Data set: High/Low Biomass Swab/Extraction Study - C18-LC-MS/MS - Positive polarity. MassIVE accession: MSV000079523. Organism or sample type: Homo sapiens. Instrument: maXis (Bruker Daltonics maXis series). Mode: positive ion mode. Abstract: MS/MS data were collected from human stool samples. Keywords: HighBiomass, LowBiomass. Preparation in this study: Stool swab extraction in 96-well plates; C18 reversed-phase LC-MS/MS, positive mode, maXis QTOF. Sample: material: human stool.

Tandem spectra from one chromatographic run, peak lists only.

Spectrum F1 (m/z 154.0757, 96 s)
<pre>
• 95.096(15)
• 96.033(15)
• 100.999(9)
• 105.033(39)
• 107.041(13)
• 108.056(14)
• 109.063(16)
• 109.103(15)
• 111.054(20)
• 113.963(14)
• 114.043(20)
• 122.063(23)
• 125.038(13)
• 125.053(14)
• 127.006(14)
• 131.112(13)
• 131.162(13)
• 133.043(17)
• 135.081(17)
• 136.108(13)
• 137.022(19)
• 137.056(28)
• 137.107(14)
• 143.904(11)
• 152.041(19)
• 154.073(100)
</pre>

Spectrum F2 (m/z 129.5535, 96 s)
<pre>
• 83.085(25)
• 84.958(43)
• 100.949(31)
• 101.057(52)
• 109.047(48)
• 113.063(57)
• 114.041(31)
• 118.047(100)
• 128.014(33)
</pre>

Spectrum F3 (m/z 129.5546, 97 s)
<pre>
• 88.024(36)
• 88.074(33)
• 100.035(39)
• 101.059(36)
• 102.067(31)
• 103.134(9)
• 105.040(57)
• 107.037(53)
• 109.039(82)
• 110.107(36)
• 111.006(50)
• 113.057(39)
• 116.001(35)
• 117.031(48)
• 118.005(51)
• 118.047(100)
• 126.042(44)
</pre>

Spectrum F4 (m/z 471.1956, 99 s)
<pre>
• 98.971(25)
• 125.093(23)
• 183.106(25)
• 190.063(25)
• 199.067(26)
• 221.087(29)
• 233.080(30)
• 249.046(25)
• 249.153(21)
• 251.134(23)
• 261.038(29)
• 261.111(68)
• 267.152(33)
• 272.973(22)
• 301.145(27)
• 312.065(27)
• 317.084(21)
• 327.250(22)
• 335.087(25)
• 337.105(100)
• 339.058(22)
• 373.080(23)
• 374.029(22)
• 384.105(26)
• 413.032(21)
• 427.114(28)
• 431.245(26)
• 457.062(21)
</pre>

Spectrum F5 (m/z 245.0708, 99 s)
<pre>
• 86.065(34)
• 105.031(61)
• 107.052(38)
• 111.080(34)
• 120.077(44)
• 130.029(44)
• 149.080(43)
• 151.038(34)
• 153.090(51)
• 156.076(42)
• 158.077(36)
• 165.084(35)
• 166.074(82)
• 167.082(39)
• 168.038(32)
• 176.088(48)
• 179.081(44)
• 180.090(39)
• 181.052(39)
• 183.045(40)
• 186.153(44)
• 193.052(50)
• 199.063(100)
• 209.158(39)
• 217.072(36)
• 221.153(69)
• 232.094(38)
• 235.096(33)
</pre>

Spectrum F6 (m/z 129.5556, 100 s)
<pre>
• 80.992(48)
• 95.032(56)
• 97.991(37)
• 100.037(46)
• 101.058(50)
• 105.041(35)
• 109.039(50)
• 109.092(61)
• 110.022(60)
• 110.043(50)
• 111.970(23)
• 112.046(39)
• 112.086(38)
• 113.056(32)
• 114.047(52)
• 117.044(46)
• 118.045(79)
• 118.065(40)
• 119.042(43)
• 126.047(56)
• 127.051(100)
</pre>

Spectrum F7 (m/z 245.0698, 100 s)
<pre>
• 105.041(58)
• 109.040(51)
• 115.114(43)
• 125.069(44)
• 126.053(41)
• 143.109(46)
• 157.078(39)
• 167.083(44)
• 169.122(35)
• 172.093(41)
• 173.051(38)
• 180.092(48)
• 185.061(41)
• 187.063(53)
• 191.060(47)
• 198.064(37)
• 199.065(35)
• 204.924(47)
• 210.149(40)
• 211.067(40)
• 211.130(44)
• 214.108(36)
• 217.038(36)
• 218.079(43)
• 227.098(52)
• 227.147(77)
• 229.096(39)
• 245.067(100)
</pre>

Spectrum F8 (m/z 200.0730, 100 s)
<pre>
• 88.951(49)
• 91.057(59)
• 93.127(55)
• 95.084(46)
• 97.107(44)
• 107.048(82)
• 111.043(49)
• 123.042(54)
• 125.066(49)
• 125.086(54)
• 132.054(58)
• 137.091(45)
• 140.047(56)
• 149.026(64)
• 155.015(78)
• 155.100(48)
• 156.106(62)
• 159.971(48)
• 167.078(71)
• 169.050(48)
• 169.088(48)
• 170.051(46)
• 171.082(48)
• 172.087(62)
• 183.100(100)
• 183.137(46)
• 190.118(61)
• 192.088(59)
</pre>

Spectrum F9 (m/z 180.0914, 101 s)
<pre>
• 101.093(31)
• 105.035(58)
• 109.060(26)
• 109.110(25)
• 110.034(34)
• 111.054(26)
• 118.072(24)
• 119.037(29)
• 121.898(20)
• 125.061(35)
• 126.105(39)
• 139.035(35)
• 141.027(20)
• 141.084(37)
• 141.955(25)
• 144.142(33)
• 144.166(20)
• 149.036(26)
• 153.031(37)
• 155.037(19)
• 157.974(42)
• 157.983(37)
• 157.988(30)
• 162.011(26)
• 168.064(29)
• 169.038(36)
• 171.083(100)
• 180.089(52)
</pre>

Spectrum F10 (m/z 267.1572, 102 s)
<pre>
• 111.119(23)
• 118.042(36)
• 124.964(29)
• 139.042(26)
• 139.068(22)
• 139.112(23)
• 145.100(22)
• 146.049(37)
• 165.049(26)
• 168.972(32)
• 176.991(33)
• 181.134(39)
• 184.991(25)
• 188.065(33)
• 195.029(25)
• 205.150(22)
• 208.995(27)
• 209.128(25)
• 218.071(24)
• 226.046(23)
• 227.034(24)
• 229.069(28)
• 231.020(25)
• 243.033(22)
• 250.027(26)
• 250.064(26)
• 263.059(24)
• 267.157(100)
</pre>

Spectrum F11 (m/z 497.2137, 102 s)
<pre>
• 87.012(9)
• 125.058(8)
• 179.002(9)
• 185.078(9)
• 186.080(8)
• 207.062(9)
• 213.860(8)
• 225.055(8)
• 261.105(24)
• 267.047(9)
• 272.057(8)
• 280.071(8)
• 293.112(8)
• 295.148(9)
• 297.091(8)
• 305.908(8)
• 330.026(8)
• 337.106(100)
• 337.172(9)
• 339.121(10)
• 339.150(8)
• 343.049(8)
• 347.134(19)
• 365.136(23)
• 366.128(8)
• 391.119(8)
• 408.061(8)
• 435.073(8)
</pre>

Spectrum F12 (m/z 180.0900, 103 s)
<pre>
• 97.963(22)
• 103.954(33)
• 105.030(41)
• 109.098(21)
• 119.059(20)
• 123.045(45)
• 125.094(26)
• 127.109(24)
• 131.001(28)
• 131.055(28)
• 137.024(19)
• 139.984(26)
• 143.111(16)
• 145.027(25)
• 149.060(23)
• 150.067(22)
• 156.034(26)
• 157.046(16)
• 157.073(24)
• 159.091(22)
• 160.063(30)
• 162.090(20)
• 164.085(15)
• 166.059(16)
• 169.042(25)
• 170.077(28)
• 171.075(23)
• 180.090(100)
</pre>

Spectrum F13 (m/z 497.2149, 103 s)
<pre>
• 132.892(18)
• 153.058(12)
• 169.052(13)
• 172.012(12)
• 185.082(26)
• 195.991(11)
• 215.927(15)
• 225.111(11)
• 229.030(11)
• 249.052(12)
• 259.080(11)
• 261.109(16)
• 262.110(21)
• 281.113(13)
• 283.053(16)
• 286.166(11)
• 323.102(11)
• 335.961(11)
• 337.104(100)
• 338.023(15)
• 338.107(31)
• 339.106(11)
• 339.154(13)
• 341.159(13)
• 359.090(15)
• 365.134(44)
• 390.125(12)
• 417.111(11)
</pre>

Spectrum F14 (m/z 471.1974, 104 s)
<pre>
• 157.081(20)
• 192.125(25)
• 201.053(31)
• 220.069(25)
• 231.053(18)
• 233.084(25)
• 245.068(22)
• 255.091(21)
• 261.112(87)
• 261.144(19)
• 263.078(21)
• 265.005(19)
• 281.030(21)
• 284.101(18)
• 292.055(24)
• 297.146(18)
• 303.077(22)
• 311.252(19)
• 318.218(26)
• 327.139(28)
• 337.105(100)
• 337.144(27)
• 338.108(55)
• 355.212(27)
• 384.113(24)
• 391.076(21)
• 391.135(19)
• 448.112(20)
</pre>

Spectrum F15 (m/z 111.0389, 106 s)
<pre>
• 79.013(43)
• 88.026(63)
• 97.029(100)
• 100.038(20)
</pre>

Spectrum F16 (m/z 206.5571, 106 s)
<pre>
• 91.051(77)
• 105.037(64)
• 106.040(72)
• 121.026(47)
• 125.026(71)
• 125.060(90)
• 137.093(55)
• 143.992(94)
• 145.019(60)
• 148.050(100)
• 149.101(64)
• 153.033(68)
• 154.031(69)
• 164.970(60)
• 169.109(77)
• 170.081(53)
• 171.033(53)
• 177.034(79)
• 178.079(79)
• 180.022(54)
• 186.039(90)
• 186.091(95)
• 187.074(78)
• 187.096(68)
• 191.062(58)
• 195.055(71)
• 196.019(73)
• 199.065(50)
</pre>

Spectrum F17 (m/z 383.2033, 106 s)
<pre>
• 147.963(21)
• 151.038(19)
• 157.084(35)
• 166.052(21)
• 171.111(23)
• 178.999(21)
• 183.099(94)
• 189.001(21)
• 191.054(20)
• 215.031(21)
• 219.091(24)
• 223.052(20)
• 223.092(100)
• 225.112(32)
• 226.111(25)
• 235.042(21)
• 246.096(23)
• 251.011(21)
• 254.072(24)
• 274.018(21)
• 278.144(21)
• 291.091(25)
• 295.189(22)
• 298.099(20)
• 331.211(34)
• 350.030(23)
• 355.111(36)
• 361.010(24)
</pre>

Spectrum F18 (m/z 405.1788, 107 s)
<pre>
• 157.091(48)
• 168.040(52)
• 169.132(57)
• 178.062(50)
• 181.052(73)
• 189.031(40)
• 199.065(92)
• 214.079(39)
• 215.142(50)
• 217.081(41)
• 219.078(40)
• 221.067(41)
• 233.074(56)
• 238.084(54)
• 245.071(100)
• 251.039(40)
• 263.080(71)
• 264.079(42)
• 267.085(40)
• 281.093(44)
• 291.135(44)
• 298.083(43)
• 307.105(53)
• 310.109(69)
• 311.101(40)
• 341.152(45)
• 359.173(59)
• 361.236(46)
</pre>

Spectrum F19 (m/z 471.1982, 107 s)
<pre>
• 107.083(19)
• 143.108(32)
• 147.045(24)
• 158.995(20)
• 213.041(19)
• 222.064(20)
• 234.158(22)
• 254.088(22)
• 257.095(27)
• 261.110(100)
• 262.113(20)
• 263.136(21)
• 264.088(29)
• 280.064(20)
• 283.157(26)
• 286.092(25)
• 294.090(21)
• 307.078(20)
• 311.262(21)
• 336.030(28)
• 337.105(71)
• 337.155(26)
• 353.329(31)
• 357.152(21)
• 372.243(20)
• 396.109(23)
• 407.928(24)
• 411.127(23)
</pre>

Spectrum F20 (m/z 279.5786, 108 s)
<pre>
• 97.031(59)
• 122.034(54)
• 136.050(60)
• 137.019(49)
• 141.094(80)
• 149.021(100)
• 153.058(63)
• 172.101(64)
• 177.063(48)
• 191.060(65)
• 193.079(49)
• 196.111(50)
• 197.028(50)
• 199.064(47)
• 203.178(48)
• 211.055(50)
• 219.051(65)
• 223.049(48)
• 229.009(74)
• 237.045(53)
• 242.055(63)
• 245.062(54)
• 245.090(66)
• 247.086(46)
• 255.072(57)
• 257.089(51)
• 259.063(89)
• 259.111(61)
</pre>

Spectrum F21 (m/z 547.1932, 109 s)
<pre>
• 105.035(21)
• 149.061(20)
• 191.046(30)
• 208.088(25)
• 222.043(25)
• 227.075(22)
• 233.077(41)
• 269.322(20)
• 289.164(23)
• 307.011(30)
• 307.112(19)
• 311.164(19)
• 312.090(19)
• 323.174(22)
• 325.921(23)
• 337.103(100)
• 338.102(19)
• 348.106(21)
• 351.184(23)
• 365.136(23)
• 366.148(22)
• 374.906(23)
• 385.692(25)
• 387.160(20)
• 406.103(25)
• 407.065(20)
• 427.295(19)
• 531.448(23)
</pre>

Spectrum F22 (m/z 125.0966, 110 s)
<pre>
• 81.076(19)
• 82.915(49)
• 84.958(29)
• 102.967(30)
• 105.070(44)
• 107.089(39)
• 108.083(30)
• 113.037(38)
• 125.093(100)
</pre>

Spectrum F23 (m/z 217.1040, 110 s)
<pre>
• 91.055(36)
• 99.042(36)
• 105.036(39)
• 113.965(43)
• 125.062(44)
• 125.984(40)
• 139.084(37)
• 141.009(43)
• 141.091(37)
• 150.903(57)
• 155.012(39)
• 155.111(47)
• 157.051(51)
• 157.081(38)
• 158.087(44)
• 159.103(39)
• 169.052(47)
• 174.091(45)
• 181.085(40)
• 183.102(89)
• 184.089(54)
• 189.097(50)
• 191.071(50)
• 195.061(47)
• 196.080(67)
• 200.121(37)
• 201.112(37)
• 217.107(100)
</pre>

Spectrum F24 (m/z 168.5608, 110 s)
<pre>
• 85.947(20)
• 97.993(20)
• 105.068(20)
• 106.034(24)
• 109.028(59)
• 111.081(22)
• 119.048(20)
• 123.043(24)
• 123.079(20)
• 124.973(19)
• 125.060(19)
• 128.079(24)
• 137.038(24)
• 137.094(24)
• 138.043(24)
• 139.991(17)
• 141.055(100)
• 147.060(19)
• 148.040(18)
• 150.972(20)
• 151.006(18)
• 151.028(18)
• 151.075(55)
• 155.044(22)
• 156.056(22)
• 157.054(29)
• 158.042(21)
• 163.088(19)
</pre>

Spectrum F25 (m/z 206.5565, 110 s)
<pre>
• 95.047(48)
• 102.065(62)
• 105.033(100)
• 107.085(38)
• 124.081(50)
• 125.982(50)
• 135.034(42)
• 146.094(54)
• 147.064(44)
• 149.093(48)
• 150.984(38)
• 161.038(53)
• 164.021(75)
• 167.068(42)
• 169.087(43)
• 170.092(48)
• 171.103(36)
• 174.995(57)
• 179.067(61)
• 184.962(41)
• 184.983(43)
• 185.063(72)
• 187.088(56)
• 188.065(54)
• 188.094(58)
• 189.042(45)
• 195.049(50)
• 197.010(43)
</pre>

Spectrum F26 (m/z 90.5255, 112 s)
<pre>
• 77.015(23)
• 79.018(73)
• 88.023(100)
• 89.022(25)
</pre>

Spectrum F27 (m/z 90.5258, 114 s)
<pre>
• 79.018(100)
• 88.028(62)
• 90.522(11)
</pre>

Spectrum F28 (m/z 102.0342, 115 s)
<pre>
• 79.019(46)
• 80.093(4)
• 80.919(9)
• 85.065(23)
• 88.024(100)
• 88.108(9)
• 90.903(11)
• 97.029(38)
• 100.031(16)
</pre>

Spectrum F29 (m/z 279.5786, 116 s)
<pre>
• 93.071(32)
• 112.037(29)
• 135.090(34)
• 149.022(83)
• 160.992(25)
• 173.044(26)
• 177.087(36)
• 181.088(26)
• 184.078(29)
• 185.037(28)
• 185.073(26)
• 189.053(57)
• 203.082(32)
• 209.078(28)
• 210.089(28)
• 219.026(29)
• 219.056(33)
• 222.081(30)
• 225.141(29)
• 232.040(26)
• 239.125(32)
• 242.098(35)
• 251.005(25)
• 258.113(36)
• 259.058(31)
• 268.072(100)
• 269.071(26)
• 277.071(33)
</pre>

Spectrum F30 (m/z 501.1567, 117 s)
<pre>
• 123.082(16)
• 137.065(19)
• 151.038(14)
• 167.047(14)
• 171.069(14)
• 181.053(22)
• 190.000(18)
• 201.039(15)
• 207.108(13)
• 208.013(13)
• 219.032(18)
• 244.091(14)
• 261.108(41)
• 269.061(14)
• 273.147(15)
• 279.020(14)
• 283.147(22)
• 285.161(16)
• 291.029(13)
• 294.042(15)
• 338.100(25)
• 366.131(18)
• 371.063(15)
• 380.106(13)
• 419.856(22)
• 457.296(14)
• 498.675(14)
• 501.154(100)
</pre>

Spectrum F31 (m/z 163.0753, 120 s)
<pre>
• 79.054(30)
• 81.069(20)
• 99.082(20)
• 105.032(100)
• 109.067(25)
• 116.966(28)
• 118.128(14)
• 121.971(27)
• 124.152(32)
• 125.989(18)
• 127.102(20)
• 129.049(27)
• 130.051(14)
• 139.049(27)
• 139.831(21)
• 139.913(17)
• 139.980(86)
• 140.021(26)
• 142.056(21)
• 148.839(17)
• 149.048(22)
• 149.979(23)
• 150.047(20)
• 150.981(18)
• 151.055(20)
• 153.045(23)
• 159.051(21)
• 163.078(98)
</pre>

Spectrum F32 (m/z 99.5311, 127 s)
<pre>
• 81.069(75)
• 90.005(85)
• 97.029(100)
</pre>

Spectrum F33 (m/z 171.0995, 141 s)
<pre>
• 85.064(17)
• 88.020(21)
• 93.034(23)
• 97.062(23)
• 97.993(26)
• 105.033(18)
• 109.027(23)
• 113.062(22)
• 121.028(21)
• 125.097(68)
• 129.058(27)
• 130.006(17)
• 131.999(25)
• 133.044(26)
• 135.080(31)
• 140.068(32)
• 144.063(21)
• 147.064(23)
• 150.040(29)
• 150.057(23)
• 152.083(24)
• 153.087(33)
• 154.097(19)
• 161.070(24)
• 165.092(23)
• 168.027(21)
• 168.053(20)
• 171.100(100)
</pre>

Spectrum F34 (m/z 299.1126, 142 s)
<pre>
• 97.965(15)
• 100.044(16)
• 127.042(16)
• 133.048(19)
• 170.053(26)
• 181.055(16)
• 185.085(53)
• 189.101(21)
• 191.016(26)
• 195.063(16)
• 197.080(34)
• 199.037(16)
• 199.059(19)
• 207.080(19)
• 209.085(24)
• 215.098(18)
• 223.105(16)
• 226.013(15)
• 232.086(17)
• 235.101(23)
• 257.247(24)
• 261.128(15)
• 263.099(27)
• 268.070(100)
• 276.056(16)
• 277.072(51)
• 283.168(26)
• 287.045(16)
</pre>

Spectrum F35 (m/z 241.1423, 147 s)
<pre>
• 93.013(9)
• 109.065(8)
• 117.100(9)
• 129.067(9)
• 137.094(15)
• 141.086(9)
• 149.067(10)
• 153.092(13)
• 159.059(9)
• 163.076(10)
• 163.924(11)
• 164.076(25)
• 165.090(10)
• 181.019(10)
• 181.050(15)
• 183.098(13)
• 197.045(16)
• 197.084(11)
• 207.097(8)
• 207.135(17)
• 210.891(9)
• 215.002(11)
• 222.070(9)
• 227.091(9)
• 229.057(11)
• 231.084(9)
• 232.085(10)
• 241.141(100)
</pre>

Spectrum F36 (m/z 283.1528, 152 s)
<pre>
• 99.043(5)
• 101.061(6)
• 107.087(5)
• 109.065(6)
• 117.070(5)
• 125.109(5)
• 129.074(5)
• 153.055(5)
• 158.996(5)
• 165.093(5)
• 166.049(5)
• 187.109(5)
• 194.074(5)
• 197.045(5)
• 197.134(5)
• 213.146(5)
• 223.131(6)
• 227.069(5)
• 247.132(8)
• 251.087(5)
• 261.083(5)
• 264.126(5)
• 265.142(11)
• 266.145(5)
• 267.158(6)
• 269.065(5)
• 281.132(5)
• 283.151(100)
</pre>

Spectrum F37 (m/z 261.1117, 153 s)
<pre>
• 95.082(8)
• 97.063(11)
• 105.030(7)
• 109.065(7)
• 111.980(7)
• 117.072(7)
• 123.081(20)
• 143.108(7)
• 149.065(7)
• 151.052(8)
• 151.075(20)
• 152.079(7)
• 156.093(7)
• 160.995(7)
• 161.116(8)
• 163.022(7)
• 169.086(11)
• 176.031(8)
• 184.054(7)
• 187.095(13)
• 208.148(8)
• 209.116(8)
• 225.114(11)
• 225.152(9)
• 243.122(48)
• 245.142(9)
• 251.082(13)
• 261.110(100)
</pre>

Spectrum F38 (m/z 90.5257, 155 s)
<pre>
• 79.016(46)
• 79.029(76)
• 88.022(100)
</pre>

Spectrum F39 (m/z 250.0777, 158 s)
<pre>
• 95.085(14)
• 97.029(16)
• 98.030(16)
• 107.052(39)
• 109.063(17)
• 129.092(16)
• 133.051(20)
• 141.091(16)
• 159.001(48)
• 161.058(18)
• 172.099(18)
• 175.047(16)
• 175.105(15)
• 182.993(19)
• 189.138(16)
• 191.040(18)
• 193.062(41)
• 199.014(16)
• 202.063(15)
• 205.085(14)
• 213.121(19)
• 227.075(15)
• 229.054(18)
• 233.065(24)
• 235.063(22)
• 237.024(21)
• 241.125(14)
• 250.079(100)
</pre>

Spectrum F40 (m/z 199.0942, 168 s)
<pre>
• 109.065(39)
• 115.090(22)
• 121.102(34)
• 123.044(22)
• 135.078(20)
• 135.125(27)
• 136.088(31)
• 137.099(39)
• 139.065(22)
• 139.078(22)
• 140.046(35)
• 141.091(21)
• 143.077(23)
• 152.080(23)
• 154.090(21)
• 155.015(20)
• 155.072(46)
• 155.111(39)
• 157.021(21)
• 166.036(24)
• 175.063(25)
• 180.046(26)
• 180.089(21)
• 181.050(20)
• 183.101(23)
• 189.075(24)
• 189.101(21)
• 199.093(100)
</pre>

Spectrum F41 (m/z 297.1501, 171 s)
<pre>
• 97.028(30)
• 131.049(42)
• 143.084(36)
• 153.058(43)
• 161.095(40)
• 168.048(35)
• 175.071(35)
• 181.079(36)
• 193.068(35)
• 203.144(36)
• 207.105(30)
• 209.087(33)
• 211.076(99)
• 235.079(30)
• 235.138(32)
• 235.252(36)
• 237.089(52)
• 247.079(31)
• 250.038(33)
• 258.084(59)
• 261.111(47)
• 264.942(32)
• 266.066(32)
• 267.087(100)
• 279.139(43)
• 280.142(63)
• 289.130(36)
• 295.152(56)
</pre>

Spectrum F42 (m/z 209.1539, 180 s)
<pre>
• 85.065(17)
• 102.009(17)
• 105.032(31)
• 119.089(21)
• 121.105(16)
• 122.065(16)
• 125.059(17)
• 125.986(20)
• 127.111(32)
• 133.099(16)
• 135.080(17)
• 149.060(53)
• 149.094(28)
• 151.070(18)
• 151.111(20)
• 166.072(20)
• 167.142(17)
• 173.134(24)
• 177.051(24)
• 179.053(18)
• 180.153(18)
• 180.963(16)
• 181.045(17)
• 191.067(26)
• 191.140(23)
• 192.145(17)
• 200.101(16)
• 209.158(100)
</pre>

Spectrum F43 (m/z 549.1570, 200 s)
<pre>
• 181.049(17)
• 182.055(6)
• 207.111(6)
• 209.084(5)
• 220.030(8)
• 223.087(6)
• 223.123(6)
• 233.078(21)
• 233.116(9)
• 248.127(6)
• 253.084(7)
• 283.096(9)
• 305.082(7)
• 319.133(6)
• 337.105(92)
• 337.159(17)
• 337.197(6)
• 338.110(10)
• 339.185(11)
• 343.112(6)
• 345.110(7)
• 353.183(5)
• 363.137(6)
• 371.187(6)
• 440.664(6)
• 456.144(7)
• 457.151(6)
• 549.155(100)
</pre>

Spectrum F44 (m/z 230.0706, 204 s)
<pre>
• 105.034(66)
• 118.001(9)
• 133.100(9)
• 135.118(24)
• 137.101(10)
• 139.075(8)
• 139.112(8)
• 145.017(14)
• 149.062(22)
• 150.062(41)
• 155.110(16)
• 160.990(21)
• 163.031(11)
• 173.118(10)
• 179.004(11)
• 181.037(9)
• 190.081(8)
• 195.139(44)
• 197.025(9)
• 198.014(9)
• 200.053(8)
• 207.134(8)
• 208.074(8)
• 211.081(24)
• 213.090(8)
• 215.022(12)
• 218.071(9)
• 230.070(100)
</pre>

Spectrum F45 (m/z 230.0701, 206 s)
<pre>
• 105.034(23)
• 106.038(11)
• 107.086(6)
• 125.094(12)
• 135.119(5)
• 141.039(6)
• 143.105(7)
• 149.059(14)
• 150.062(21)
• 155.101(7)
• 160.992(17)
• 163.030(9)
• 172.094(9)
• 177.126(10)
• 179.000(23)
• 185.062(6)
• 189.113(18)
• 195.137(12)
• 197.012(8)
• 197.106(6)
• 200.923(7)
• 209.067(7)
• 211.080(16)
• 211.131(10)
• 212.100(17)
• 217.077(6)
• 221.111(7)
• 230.069(100)
</pre>

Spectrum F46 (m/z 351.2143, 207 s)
<pre>
• 107.062(2)
• 133.095(2)
• 151.035(2)
• 162.048(2)
• 183.102(3)
• 185.118(3)
• 194.096(3)
• 196.069(2)
• 202.077(2)
• 216.088(3)
• 223.147(2)
• 229.012(2)
• 230.072(6)
• 235.090(3)
• 246.101(2)
• 251.126(3)
• 255.100(3)
• 257.108(3)
• 267.138(2)
• 316.694(3)
• 317.221(9)
• 332.183(4)
• 333.203(8)
• 335.229(8)
• 349.160(4)
• 349.199(5)
• 349.688(3)
• 351.213(100)
</pre>

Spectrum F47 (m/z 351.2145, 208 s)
<pre>
• 113.098(4)
• 125.104(4)
• 131.090(4)
• 137.063(4)
• 140.071(5)
• 141.091(4)
• 155.110(4)
• 188.076(4)
• 206.088(4)
• 207.097(5)
• 225.129(5)
• 235.093(14)
• 238.112(5)
• 266.118(5)
• 269.130(4)
• 293.184(6)
• 296.095(4)
• 297.105(4)
• 306.176(4)
• 317.151(5)
• 317.218(5)
• 332.223(6)
• 333.202(16)
• 333.361(4)
• 334.201(4)
• 335.230(8)
• 349.161(10)
• 351.215(100)
</pre>

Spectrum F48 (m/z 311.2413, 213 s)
<pre>
• 83.047(11)
• 93.069(19)
• 105.073(21)
• 109.104(11)
• 112.086(81)
• 125.110(11)
• 128.120(13)
• 137.099(12)
• 145.101(14)
• 175.169(11)
• 179.069(11)
• 201.166(11)
• 209.145(11)
• 225.113(14)
• 230.118(12)
• 236.095(11)
• 275.200(24)
• 276.215(11)
• 288.124(12)
• 291.190(11)
• 293.118(12)
• 293.215(31)
• 294.176(13)
• 295.150(15)
• 303.888(15)
• 309.169(17)
• 309.214(15)
• 311.246(100)
</pre>

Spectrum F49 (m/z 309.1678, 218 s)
<pre>
• 95.086(7)
• 99.045(8)
• 107.085(8)
• 109.103(9)
• 111.083(8)
• 112.115(11)
• 115.056(7)
• 135.079(6)
• 137.098(6)
• 139.108(7)
• 149.096(7)
• 151.083(7)
• 171.121(7)
• 209.119(9)
• 211.116(7)
• 222.073(6)
• 226.094(8)
• 227.149(6)
• 228.254(7)
• 243.095(11)
• 266.131(7)
• 275.197(8)
• 289.188(7)
• 291.158(10)
• 293.207(11)
• 293.228(17)
• 307.212(11)
• 309.167(100)
</pre>

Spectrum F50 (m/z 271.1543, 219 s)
<pre>
• 91.061(33)
• 99.011(30)
• 126.055(35)
• 128.113(31)
• 133.104(50)
• 137.062(29)
• 141.112(33)
• 148.062(34)
• 149.058(59)
• 151.111(33)
• 169.121(33)
• 173.064(54)
• 181.084(31)
• 193.057(31)
• 193.082(72)
• 193.126(38)
• 202.108(31)
• 205.048(29)
• 217.082(31)
• 237.112(49)
• 242.067(31)
• 242.110(34)
• 243.163(30)
• 253.148(40)
• 262.092(32)
• 263.113(30)
• 269.153(29)
• 271.156(100)
</pre>

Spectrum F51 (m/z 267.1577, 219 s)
<pre>
• 81.069(12)
• 117.058(11)
• 123.079(13)
• 129.067(19)
• 130.998(10)
• 133.051(10)
• 135.076(11)
• 151.074(21)
• 155.107(19)
• 175.003(11)
• 181.069(12)
• 181.088(13)
• 188.106(11)
• 188.974(10)
• 189.127(10)
• 209.119(10)
• 212.085(11)
• 219.058(13)
• 228.071(10)
• 231.156(16)
• 233.154(16)
• 235.108(12)
• 248.100(12)
• 249.147(30)
• 250.150(12)
• 263.120(11)
• 265.249(10)
• 267.156(100)
</pre>
